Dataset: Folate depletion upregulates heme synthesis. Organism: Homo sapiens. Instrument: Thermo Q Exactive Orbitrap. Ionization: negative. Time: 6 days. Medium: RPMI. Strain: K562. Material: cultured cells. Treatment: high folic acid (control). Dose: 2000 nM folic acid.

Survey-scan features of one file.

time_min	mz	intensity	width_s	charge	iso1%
6.68	309.036	7.3e5	8	1	14
6.68	199.025	6.7e5	13	-	-
6.68	142.998	4.8e5	15	-	-
6.68	343.031	4.6e5	10	1	23
6.68	103.004	3.8e5	17	-	-
6.68	146.009	3.8e5	9	-	-
6.68	162.012	3.4e5	9	-	-
6.68	347.062	3.1e5	51	-	-
6.68	299.041	2.8e5	11	1	5
6.68	101.024	2.2e5	19	-	-
6.68	71.014	2.2e5	22	-	-
6.68	300.072	2.1e5	7	-	-
6.68	230.067	1.8e5	8	-	-
6.68	302.052	1.7e5	12	-	-
6.68	96.993	1.7e5	13	-	-
6.68	261.061	1.6e5	6	-	-
6.68	258.025	1.6e5	12	-	-
6.68	342.083	1.4e5	13	-	-
6.68	251.077	1.4e5	6	-	-
6.68	349.042	1.4e5	10	-	-
6.68	321.046	1.4e5	14	-	-
6.68	177.012	1.3e5	11	-	-
6.68	328.066	1.3e5	13	-	-
6.68	297.072	1.3e5	12	-	-
6.68	241.035	1.3e5	12	-	-
6.68	334.041	1.2e5	6	-	-
6.68	322.078	1.2e5	6	-	-
6.68	337.078	1.1e5	6	-	-
6.68	427.062	1.1e5	6	-	-
6.68	269.030	9.9e4	6	-	-
6.68	283.009	9.4e4	6	-	-
6.68	234.061	9.1e4	12	-	-
6.68	259.057	8.5e4	6	-	-
6.68	414.039	8.3e4	11	-	-
6.70	265.002	6.9e5	10	1	2
6.70	342.046	4.7e5	12	-	-
6.70	607.053	2.7e5	12	-	-
6.70	461.020	8.4e4	6	-	-
6.71	192.051	8.0e5	15	-	-
6.71	233.030	7.1e5	50	1	15
6.71	187.092	6.3e5	11	-	-
6.71	136.988	4.6e5	11	-	-
6.71	98.001	4.5e5	15	-	-
6.71	128.011	4.4e5	13	-	-
6.71	186.996	4.0e5	11	-	-
6.71	151.999	3.5e5	15	-	-
6.71	145.014	3.2e5	13	-	-
6.71	180.975	3.1e5	15	-	-
6.71	228.051	2.8e5	12	-	-
6.71	340.067	2.6e5	13	1	7
6.71	131.035	2.6e5	22	-	-
6.71	202.036	2.1e5	17	-	-
6.71	245.030	1.9e5	10	-	-
6.71	179.056	1.5e5	163	-	-
6.71	348.057	1.4e5	12	-	-
6.71	241.046	1.1e5	11	-	-
6.71	285.042	1.0e5	6	-	-
6.71	248.973	1.0e5	14	-	-
6.71	395.036	1.0e5	6	-	-
6.71	460.073	1.0e5	12	-	-
6.71	339.046	9.5e4	6	-	-
6.71	396.031	9.3e4	13	-	-
6.71	312.036	9.3e4	9	-	-
6.71	419.021	9.2e4	6	-	-
6.71	273.036	8.6e4	6	-	-
6.71	282.062	8.4e4	12	-	-
6.71	311.025	8.4e4	6	-	-
6.71	443.046	8.3e4	4	-	-
6.71	359.062	8.0e4	17	-	-
6.73	345.046	3.1e5	12	-	-
6.73	373.054	2.0e5	11	-	-
6.73	370.041	1.8e5	14	1	13
6.73	399.057	9.3e4	16	-	-
6.75	253.046	6.0e5	11	1	12
6.75	247.046	5.4e5	16	1	15
6.75	143.108	3.8e5	223	-	-
6.75	102.020	2.6e5	13	-	-
6.75	152.035	2.4e5	15	-	-
6.75	346.041	2.0e5	12	-	-
6.75	175.025	1.7e5	39	-	-
6.75	247.009	1.7e5	11	-	-
6.75	155.046	1.6e5	19	-	-
6.75	271.007	1.5e5	13	-	-
6.75	113.024	1.5e5	30	-	-
6.75	196.025	1.5e5	46	-	-
6.75	360.057	1.4e5	26	-	-
6.75	88.004	1.4e5	15	-	-
6.75	317.062	1.2e5	13	-	-
6.75	235.121	1.1e5	50	-	-
6.75	227.201	1.0e5	6	-	-
6.75	243.061	1.0e5	12	-	-
6.75	608.057	8.1e4	9	-	-
6.75	299.088	7.7e4	10	-	-
6.78	240.015	2.2e5	12	-	-
6.78	237.061	2.0e5	9	-	-
6.78	343.078	1.5e5	16	-	-
6.78	112.040	1.4e5	11	-	-
6.78	317.051	1.4e5	14	1	17
6.78	145.051	1.1e5	11	-	-
6.78	259.130	1.0e5	10	-	-
